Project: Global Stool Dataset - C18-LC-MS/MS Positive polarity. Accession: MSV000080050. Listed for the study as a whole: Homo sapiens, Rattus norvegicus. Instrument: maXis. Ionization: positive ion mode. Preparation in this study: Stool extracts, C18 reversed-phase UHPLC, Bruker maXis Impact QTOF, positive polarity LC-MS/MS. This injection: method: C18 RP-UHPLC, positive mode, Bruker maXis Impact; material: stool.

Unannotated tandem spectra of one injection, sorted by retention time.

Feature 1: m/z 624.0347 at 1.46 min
[289.9431,2 393.9712,4 413.9759,3 415.9709,3 455.9873,5 475.9930,3 477.9899,8 540.0065,16 541.0060,3 558.0176,5 622.0294,100 624.0367,3]

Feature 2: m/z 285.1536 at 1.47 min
[99.0638,12 111.0552,12 138.0914,11 140.0857,18 149.1064,10 159.1097,11 165.0535,13 168.0759,21 173.0911,12 183.1084,14 186.1072,14 199.1178,20 205.1485,11 240.1465,11 249.1327,17 267.1446,15 283.1647,15 285.1559,100]

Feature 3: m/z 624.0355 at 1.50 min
[331.9510,3 393.9704,3 413.9745,2 455.9856,3 475.9927,5 477.9882,6 540.0051,16 541.0084,2 558.0140,6 622.0287,100 624.0327,3]

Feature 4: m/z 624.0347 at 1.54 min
[289.9460,2 393.9694,4 455.9864,3 475.9939,3 477.9894,6 540.0053,14 558.0151,3 622.0283,100 624.0336,3]

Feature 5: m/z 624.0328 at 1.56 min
[331.9506,3 393.9699,4 413.9753,3 455.9855,3 475.9916,3 477.9903,5 540.0054,12 558.0140,6 622.0286,100 624.0298,3]

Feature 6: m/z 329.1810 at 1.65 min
[101.0601,11 110.0569,15 116.0705,11 129.0683,11 141.1011,15 187.1427,13 194.0859,15 196.1253,12 201.0721,12 208.0571,13 210.1131,17 212.1023,15 212.1281,13 265.1655,14 283.1726,15 285.1258,17 327.1655,13 329.1815,100]

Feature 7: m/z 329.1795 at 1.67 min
[120.0793,20 138.0880,24 145.0670,17 156.0752,15 157.0784,17 164.1058,19 186.0913,15 187.1446,16 193.0531,15 194.0902,22 210.1130,19 212.1036,37 224.0766,16 247.1461,22 265.1645,15 269.0925,15 283.1757,22 329.1830,100]

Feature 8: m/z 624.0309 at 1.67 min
[331.9535,3 393.9691,3 413.9741,2 455.9878,3 475.9929,4 477.9879,5 540.0059,14 541.0096,2 558.0146,4 622.0290,100 624.0334,3]

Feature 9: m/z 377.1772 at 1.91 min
[126.0928,8 129.1004,12 136.0769,14 161.0055,8 161.0787,8 162.0550,9 179.0160,11 196.0609,12 215.0574,9 231.1223,9 246.9929,10 259.1101,12 261.9257,9 269.0998,12 284.0501,9 331.2065,10 375.1747,11 377.1769,100]

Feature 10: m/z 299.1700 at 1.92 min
[116.0742,30 136.0762,29 137.0831,23 152.9999,17 157.1334,25 168.0469,34 171.0096,19 171.1118,19 181.0867,18 182.0930,20 199.1136,25 211.1073,15 213.1322,17 218.0780,16 238.1558,19 239.1265,16 241.1221,15 299.1703,100]

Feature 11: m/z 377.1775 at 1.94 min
[129.1024,10 144.0795,16 156.1041,14 168.1003,10 169.1326,11 199.0338,10 200.1304,11 207.0575,10 216.1419,10 241.0900,16 245.0865,11 254.0241,10 261.1087,10 284.0298,11 328.1891,10 335.1671,14 375.2013,10 377.1782,100]

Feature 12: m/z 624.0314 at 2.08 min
[393.9666,4 413.9770,3 455.9852,3 475.9931,2 477.9876,5 540.0046,14 558.0142,5 622.0278,100 624.0311,3]

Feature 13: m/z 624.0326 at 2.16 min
[331.9528,2 393.9694,4 413.9754,3 415.9719,3 455.9866,3 475.9951,4 477.9884,7 540.0048,15 558.0146,6 622.0291,100 624.0311,3]

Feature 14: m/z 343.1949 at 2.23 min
[60.0636,12 100.0746,14 120.0773,15 127.0875,19 136.0766,13 141.1021,37 146.0941,15 164.0668,17 195.1134,15 200.1328,20 201.1205,16 217.0402,12 226.0833,14 226.1170,14 245.1813,17 283.1414,16 341.1771,35 343.1965,100]

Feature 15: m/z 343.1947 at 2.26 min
[110.0686,15 116.0701,16 129.0992,22 136.0738,14 140.0818,18 146.0925,28 155.1182,14 180.1023,17 186.1242,22 191.0842,14 197.1044,15 198.1089,22 201.1192,16 221.1267,17 233.1201,16 261.0955,16 341.1801,26 343.1957,100]

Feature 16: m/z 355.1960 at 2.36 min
[110.0708,15 180.1102,12 195.1106,10 196.0979,14 197.1285,11 215.1303,13 237.1273,11 240.0819,13 240.1328,11 243.1438,10 244.1056,10 254.1390,11 261.1223,12 269.1528,10 295.1958,11 311.2163,12 337.1854,12 355.1968,100]

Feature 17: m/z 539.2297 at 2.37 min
[161.0257,11 173.1285,15 240.1342,14 261.0957,15 265.1137,15 277.1170,14 295.1002,11 298.1274,10 328.1441,11 329.1838,11 360.1734,11 375.1901,11 379.7250,12 383.6939,11 400.1417,10 421.1690,18 522.2216,12 539.2308,100]

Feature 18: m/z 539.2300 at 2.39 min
[136.0733,12 148.0629,9 168.0607,10 194.0680,8 202.1262,8 221.1385,8 227.1108,8 230.1170,8 245.1799,8 246.0753,10 255.1057,12 256.1364,9 341.6884,9 361.1433,9 366.8904,9 375.1604,8 421.1714,12 539.2280,100]

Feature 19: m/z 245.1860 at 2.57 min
[111.0907,13 124.9104,16 133.0740,14 137.0296,15 142.0661,19 148.0702,13 150.0932,14 160.0767,13 166.0766,17 170.0597,43 171.0599,26 182.1499,15 197.0685,100 197.1055,15 198.0749,72 215.0804,94 216.0886,34 243.0750,16]

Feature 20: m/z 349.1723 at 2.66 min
[119.0461,22 123.0410,20 129.0995,35 135.0535,20 136.0768,27 147.0385,23 149.1092,20 151.0602,21 155.1206,19 187.1092,31 193.1001,21 211.0860,23 226.1533,21 231.1107,100 249.1273,39 304.1719,20 305.1205,21 349.1747,59]

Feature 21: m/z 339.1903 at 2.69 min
[122.0579,29 129.1022,28 136.0754,32 161.0698,23 175.1173,21 178.1026,26 180.1024,26 181.1040,28 197.1301,20 201.1191,22 205.0976,21 223.1069,48 234.1232,44 235.1230,23 241.1171,21 277.1636,25 337.1709,21 339.1930,100]

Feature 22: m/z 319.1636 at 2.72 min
[112.0840,17 119.0598,43 129.1028,18 130.0858,23 133.0607,16 135.0659,19 142.0942,17 157.0744,18 160.0963,14 203.0922,72 204.0954,19 219.1115,76 221.1008,23 227.1197,19 240.0664,16 276.1283,22 303.1424,14 319.1654,100]

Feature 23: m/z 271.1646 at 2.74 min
[108.0829,18 109.0922,11 123.0675,13 126.0899,12 129.0997,11 136.0735,24 149.1041,18 152.0678,11 156.1366,12 161.1070,11 171.1100,13 177.1346,17 187.0656,11 196.1038,11 205.1362,17 251.1329,14 269.1382,18 271.1647,100]

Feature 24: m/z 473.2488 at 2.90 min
[102.0545,100 129.0664,63 129.1048,83 130.0857,50 136.0765,41 147.1125,95 155.0791,88 173.0914,79 183.0758,55 197.1253,51 201.0836,64 201.1231,75 212.1031,50 229.1189,74 260.1970,50 311.1368,43 371.2242,44 389.2408,52]

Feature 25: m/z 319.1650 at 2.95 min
[119.0609,21 120.0800,15 123.0425,9 129.1036,9 136.0771,18 157.0819,13 172.1172,8 173.1067,19 181.0603,11 186.1090,8 195.0875,10 195.1120,9 200.0817,12 219.1114,66 220.1156,9 221.1282,29 257.1267,11 319.1638,100]

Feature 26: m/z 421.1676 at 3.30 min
[120.0784,25 133.0630,16 136.0757,22 140.0789,16 152.1421,16 164.0693,20 167.0865,16 187.1057,15 199.1093,16 209.1009,17 210.1080,17 227.1080,17 232.1139,19 273.1243,16 298.1508,15 363.1612,71 375.1957,16 421.1676,100]

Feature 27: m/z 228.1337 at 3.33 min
[127.0533,4 128.0505,4 130.0664,3 133.0735,2 153.0585,4 154.0648,42 155.0655,8 158.0632,2 179.0617,3 180.0667,4 181.0430,4 181.0760,100 182.0794,14 199.0861,55 200.0892,11 201.0935,2 209.0700,4 210.0729,2]

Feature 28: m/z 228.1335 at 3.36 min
[97.0640,3 127.0555,5 129.0654,3 138.0506,3 148.0986,3 153.0543,5 154.0641,35 155.0659,6 179.0606,6 180.0658,8 181.0756,100 181.1201,4 182.0796,13 183.0766,4 184.0413,3 184.1075,3 199.0867,46 200.0868,7]

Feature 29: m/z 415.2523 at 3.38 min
[110.0733,9 120.0784,12 126.0903,11 129.1011,9 133.0861,19 159.0671,7 161.0596,10 177.1134,9 180.0999,9 197.1287,7 215.1141,7 215.1363,8 216.0997,12 216.1269,20 217.1093,21 273.1135,9 290.1379,100 291.1419,18]

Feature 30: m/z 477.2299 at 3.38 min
[116.0719,6 120.0796,8 129.1019,6 130.0472,7 131.0716,5 133.0635,6 133.0846,6 136.0756,13 137.0768,6 153.0750,6 171.1108,6 205.0840,7 211.1090,6 212.1300,7 217.0489,6 250.1092,6 289.1251,6 477.2300,100]

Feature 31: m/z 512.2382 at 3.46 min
[110.0711,6 120.0801,10 126.0897,12 136.0768,9 180.1011,8 188.0682,7 267.1205,42 268.1208,15 269.1319,9 314.1239,8 315.1294,7 341.1490,10 369.1459,11 372.1336,10 387.1537,100 388.1564,30 389.1575,6 512.2383,9]

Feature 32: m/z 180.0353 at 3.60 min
[93.0427,2 106.0650,21 107.0723,23 108.0789,4 110.0059,2 135.0665,6 136.0739,3 137.0167,53 138.0191,5 139.0124,3 152.0702,4 165.0114,100 166.0135,7 167.0086,5 180.0343,28]

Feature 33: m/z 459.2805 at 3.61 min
[110.0704,14 129.1023,14 131.0684,16 133.0860,100 136.0754,19 171.0752,13 177.1127,36 180.1008,15 197.1276,15 201.1229,15 256.1612,13 283.0965,99 284.1004,18 297.1119,14 325.1077,43 326.1101,17 343.1217,24 371.1120,40]

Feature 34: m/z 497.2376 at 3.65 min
[110.0724,5 116.0772,3 120.0842,3 137.0779,3 159.0761,3 167.0853,3 198.0883,3 201.1231,3 213.1212,3 227.1049,3 229.1531,3 230.1523,3 237.1176,3 275.1051,3 364.2369,3 437.2355,26 438.2405,4 495.2412,100]

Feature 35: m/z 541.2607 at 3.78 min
[123.0447,7 129.1012,19 136.0752,6 164.0700,6 166.0868,10 186.0883,7 189.0884,6 199.1075,7 199.1401,6 215.1387,13 229.1523,10 257.0893,16 285.1496,7 293.1845,6 407.1222,6 414.2563,6 539.2650,6 541.2612,100]

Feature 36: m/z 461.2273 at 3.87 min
[120.0796,26 129.1013,45 137.0576,25 143.1146,19 173.0637,21 180.1014,40 201.1214,24 203.0695,24 281.0812,24 313.1049,100 314.1104,21 327.1299,20 354.1323,19 355.1154,55 426.1946,22 443.2124,19 444.2017,41 461.2252,75]

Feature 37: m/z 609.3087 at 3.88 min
[129.1010,1 130.0846,1 150.0528,1 159.0874,1 166.0871,1 168.0975,1 180.0987,1 182.0822,1 184.0677,1 265.1201,1 279.1383,1 316.1625,1 355.0962,1 482.2312,1 521.1972,1 607.3039,1 607.3569,1 609.3085,100]

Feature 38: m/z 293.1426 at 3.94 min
[107.0480,27 120.0794,33 139.0529,33 145.0148,28 161.0627,26 163.0287,43 163.1209,27 180.1008,25 183.0787,26 189.0445,61 203.0694,23 211.1494,24 218.0943,23 232.1747,26 233.0677,100 240.1109,30 251.0784,33 293.1414,32]

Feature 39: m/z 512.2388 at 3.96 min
[116.0690,5 136.0748,6 180.1021,11 183.1173,4 187.1071,7 201.1272,5 206.1198,8 258.0775,7 313.1180,11 314.1262,11 326.1277,4 327.1295,5 341.1488,13 372.1283,6 373.1353,8 387.1535,100 388.1552,22 512.2361,17]

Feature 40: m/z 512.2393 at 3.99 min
[120.0815,9 126.0910,6 136.0759,7 180.1021,11 268.1190,8 313.1198,8 314.1248,12 324.1212,7 327.1330,10 341.1484,14 369.1499,7 372.1301,6 373.1357,7 387.1554,100 387.2145,9 388.1565,15 389.1641,7 512.2361,13]

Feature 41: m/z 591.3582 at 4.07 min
[101.0724,11 110.0737,10 116.0655,12 129.1041,16 133.0856,100 134.0871,14 175.0934,10 177.1112,56 180.1001,23 193.0972,12 215.1410,10 221.1373,21 245.1140,10 256.1294,9 301.1440,10 426.2502,13 518.6204,11 537.2169,9]

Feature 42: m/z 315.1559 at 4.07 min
[100.9926,25 123.0446,29 145.0171,44 161.0630,47 163.0270,30 163.1108,23 166.0889,25 174.0654,28 183.0787,43 189.0430,48 207.0523,100 215.1152,47 218.0982,43 233.0699,68 251.0801,52 277.0961,50 293.1416,56 315.1536,65]

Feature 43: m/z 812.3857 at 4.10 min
[180.1034,13 203.0735,14 217.1176,100 218.1202,14 226.0755,15 227.0860,12 286.1443,16 303.1676,12 309.1799,11 336.1190,13 355.1281,11 357.1105,14 373.1359,11 383.1952,12 412.2437,14 484.1577,13 635.2735,16 699.3368,11]

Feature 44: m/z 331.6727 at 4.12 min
[108.0795,15 110.0726,15 116.0729,15 120.0786,18 150.0882,27 158.0941,15 165.0076,12 166.0855,13 168.0997,37 169.0671,14 178.0875,17 180.1007,100 181.0826,16 190.0874,13 209.1293,39 219.0699,13 231.1142,15 283.0912,29]

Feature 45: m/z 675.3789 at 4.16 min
[111.0427,28 129.1025,14 133.0848,47 135.0913,15 155.0720,17 164.0691,25 177.1108,15 180.0667,14 180.1027,27 182.0838,26 187.1070,16 229.1195,19 261.1298,18 301.1225,17 347.1534,26 348.1600,17 541.2911,15 673.3382,100]

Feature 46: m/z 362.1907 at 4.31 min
[111.0447,87 120.0803,66 144.0816,67 149.0185,67 162.0938,66 168.1007,85 179.1191,80 180.1048,82 183.0786,78 189.0481,78 195.0786,68 209.1207,71 213.1149,75 223.1058,75 251.0810,69 261.1210,83 299.1272,67 362.1876,100]

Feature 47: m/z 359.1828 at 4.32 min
[105.0697,32 126.0903,42 151.0435,29 151.0741,33 163.0307,30 166.0877,35 173.1015,33 173.1275,31 180.1018,82 189.0435,32 199.1790,43 207.0504,53 227.1010,38 233.0707,53 240.1091,36 271.1483,31 277.0941,58 359.1821,100]

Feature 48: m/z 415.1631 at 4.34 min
[108.0791,23 124.0755,14 126.0922,25 143.1160,15 159.0945,15 166.0884,16 168.1037,16 174.0890,13 180.1007,39 209.0477,18 227.0592,91 245.0689,100 246.0744,15 263.0802,47 293.1377,13 303.1690,19 413.2023,31 415.1620,13]

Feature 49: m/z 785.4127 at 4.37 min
[133.0838,2 146.0502,1 155.0712,1 177.1140,1 261.1328,1 279.1404,1 293.1537,1 293.1825,1 298.1267,1 301.1268,1 345.1400,1 348.1620,1 356.1920,1 409.1783,1 456.2260,1 654.3527,1 733.4535,1 785.4130,100]

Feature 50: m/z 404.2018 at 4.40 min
[108.0784,23 119.0514,15 129.1003,15 148.1180,14 156.0751,16 166.0858,18 168.1000,18 174.0643,14 179.0291,14 180.1013,100 190.1010,15 204.1070,17 210.0872,14 222.1120,15 236.0733,17 263.1400,24 344.1715,14 404.2055,31]

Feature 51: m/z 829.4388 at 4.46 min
[120.0801,2 126.0892,1 133.0860,2 136.0748,1 156.0761,1 180.1016,2 194.1177,2 211.0884,1 215.1369,1 247.1031,1 289.0677,1 289.1536,1 291.1674,2 303.1683,2 317.1422,1 672.2335,2 826.3508,1 829.4380,100]

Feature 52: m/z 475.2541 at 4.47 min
[120.0793,8 125.0706,8 126.0918,9 159.0935,6 171.0755,14 180.1015,96 181.1068,8 183.0753,10 184.0725,5 213.1213,7 215.1393,6 216.1452,5 290.1495,13 332.1571,6 350.1686,21 351.1731,6 399.2354,5 475.2542,100]

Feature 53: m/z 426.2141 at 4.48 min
[124.0742,16 126.0894,16 128.0773,16 133.0651,16 136.0740,26 150.0930,16 151.0405,18 166.0866,26 180.1005,100 181.1053,26 208.1023,17 210.1120,40 267.1639,18 282.1279,20 288.1573,20 302.1511,17 303.1672,16 426.2130,93]

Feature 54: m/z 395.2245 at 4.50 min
[120.0824,16 121.0987,11 130.0849,10 133.0838,27 180.0990,19 213.1628,16 224.1316,9 259.1686,17 260.1706,11 261.1852,12 271.1201,10 272.1269,100 273.1275,20 287.1638,44 288.1711,10 305.1728,10 333.1692,19 361.1629,11]

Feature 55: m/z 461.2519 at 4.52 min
[149.0960,52 159.1166,63 173.0951,43 180.1002,98 191.1072,59 205.1217,51 213.1283,43 251.1430,45 255.1359,44 279.1375,57 327.2339,44 337.2135,54 355.2248,61 383.2188,100 384.2244,45 397.2409,61 425.2278,67 443.2441,48]

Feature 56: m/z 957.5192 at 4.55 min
[341.2087,8 365.2099,11 379.2250,9 383.2220,32 384.2261,7 397.2339,18 398.2456,8 401.2308,33 407.2200,14 415.2476,15 416.2520,8 425.2299,34 426.2358,12 443.2428,100 444.2443,17 461.2523,30 462.2518,9 479.2650,20]

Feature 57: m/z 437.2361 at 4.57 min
[100.0475,21 108.0784,29 111.0459,27 120.0813,21 166.0851,23 169.0769,23 173.0909,22 180.1011,100 192.0997,23 193.0476,21 208.0906,28 213.1126,22 235.1068,24 347.1667,42 392.1900,24 417.2091,22 435.2176,24 437.2365,43]

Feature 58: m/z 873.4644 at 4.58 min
[133.0887,7 180.1012,11 215.1399,7 229.1537,11 263.0883,7 273.1320,7 279.1523,7 291.0949,8 291.1627,9 305.1877,12 341.0934,7 356.1520,7 397.2060,9 399.1968,8 413.1980,7 441.3210,7 501.2565,7 873.4631,100]

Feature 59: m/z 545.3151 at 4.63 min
[111.0443,20 126.0892,26 133.0860,23 138.0643,19 166.0850,23 180.1003,65 187.1436,23 192.1064,25 199.0967,21 222.1068,19 275.1451,21 327.2089,23 402.2029,20 417.2221,19 421.2066,100 422.2137,32 542.2798,26 542.7728,21]

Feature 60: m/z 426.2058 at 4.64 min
[126.0919,8 138.0919,6 150.0904,3 155.0378,7 173.0480,10 180.1018,100 181.1047,14 191.0582,13 193.1353,3 209.0697,6 210.1108,4 271.1213,4 289.1295,3 300.1361,5 301.1165,22 303.1280,3 305.1882,3 307.1404,4]

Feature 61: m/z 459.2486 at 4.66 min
[124.0736,46 126.0901,43 133.0904,45 138.0887,51 144.0806,35 159.1194,36 164.0703,34 168.1018,41 177.0521,35 179.0878,36 180.1026,100 181.1039,41 201.0874,36 261.1212,34 275.1413,39 294.1405,34 301.1570,41 334.1382,35]

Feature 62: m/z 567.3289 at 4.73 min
[133.0869,100 155.0695,39 156.0754,22 166.0865,32 168.1008,34 173.0957,22 177.0552,26 177.1078,22 180.1018,86 181.1044,28 243.1217,25 245.0747,23 262.0850,25 266.1570,27 303.1693,22 445.2115,22 564.2911,26 565.2988,24]

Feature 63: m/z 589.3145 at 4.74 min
[113.0588,13 120.0862,13 133.0845,19 166.0854,14 177.1105,16 180.1017,29 240.0932,14 303.1673,15 305.1601,13 349.1823,19 393.2047,18 509.1528,16 544.1871,16 545.1856,13 586.3093,24 586.8052,48 587.3085,22 589.3098,100]

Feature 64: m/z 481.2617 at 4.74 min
[110.0693,14 120.0796,23 126.0928,23 133.0855,23 138.0903,19 164.0707,14 166.0848,17 168.1010,14 180.1016,80 181.1040,26 187.0688,16 267.1307,16 295.0745,14 299.2061,14 359.1683,32 360.1782,100 415.2521,14 464.2576,15]

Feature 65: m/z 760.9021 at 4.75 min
[129.1012,11 145.0963,16 173.0907,28 173.1277,12 180.1029,12 201.1234,100 202.1260,12 219.1334,62 229.1183,36 272.1608,21 283.1379,11 328.1615,11 344.1472,20 445.1931,16 498.2162,17 516.2291,13 580.7985,14 587.2638,14]

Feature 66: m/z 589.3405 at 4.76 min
[111.0438,63 120.0788,32 129.1017,38 133.0857,100 134.0893,35 137.0584,36 168.1016,42 177.1109,86 180.1019,42 181.1036,39 199.0961,34 243.1192,41 345.1807,30 438.2440,34 544.1828,38 586.3058,50 586.8056,42 587.3159,32]

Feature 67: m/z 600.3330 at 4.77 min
[133.0861,71 179.1141,42 180.1005,100 199.0982,34 217.1039,62 261.1270,49 292.0971,43 293.0972,42 294.0887,36 305.1576,45 345.1783,81 393.2079,35 437.2365,49 471.2673,40 473.2480,52 481.2617,67 597.3309,55 598.3237,45]

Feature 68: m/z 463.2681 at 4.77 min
[120.0785,29 126.0895,39 136.0746,41 137.0629,27 143.0839,23 156.0782,44 166.0852,26 175.1130,23 180.1001,100 181.1009,34 190.0831,23 191.1050,34 207.1135,25 212.1080,25 235.1120,30 239.1523,26 309.1545,24 311.1227,26]

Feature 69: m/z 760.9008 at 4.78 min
[129.1002,13 173.0921,39 173.1272,33 180.0992,19 201.1232,100 219.1337,53 226.1184,14 229.1194,19 272.1580,17 290.1714,15 303.1702,13 344.1468,19 427.1807,13 498.2187,18 516.2349,15 517.3239,12 587.2619,13 645.3749,15]

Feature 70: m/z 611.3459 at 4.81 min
[133.0862,15 166.0887,8 177.1120,9 180.1004,23 343.1639,44 344.1713,53 345.1787,73 346.1826,15 466.2318,10 468.2480,6 470.2634,65 471.2653,16 486.2574,58 487.2631,17 608.3183,10 608.8160,10 609.3245,25 611.3388,100]

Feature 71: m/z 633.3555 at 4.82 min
[133.0849,3 177.1128,2 180.1017,5 305.1535,2 343.1646,100 344.1682,22 349.1808,2 393.2090,3 437.2361,3 466.2297,5 467.2375,6 468.2501,2 510.2201,8 511.2274,4 630.3293,7 630.8270,7 631.3334,7]

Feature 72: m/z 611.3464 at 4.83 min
[133.0853,10 142.0850,6 166.0848,6 180.1006,10 343.1637,16 344.1710,16 345.1806,76 346.1831,16 469.2532,4 470.2632,79 471.2670,26 472.2694,5 484.2447,5 486.2583,64 487.2612,16 488.2608,4 609.3250,10 611.3411,100]

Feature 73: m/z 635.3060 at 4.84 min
[343.1647,100 344.1678,21 345.1708,2 466.2327,3 467.2390,5 510.2217,4 511.2278,4 633.3353,13 635.3063,16]

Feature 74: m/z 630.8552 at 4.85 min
[133.0862,13 166.0851,6 177.1115,6 180.1018,13 261.1294,8 305.1565,6 327.1769,5 343.1638,100 349.1771,6 393.2080,12 437.2346,8 466.2284,8 467.2379,6 481.2638,7 504.1832,6 510.2194,6 511.2346,8 525.2861,7]
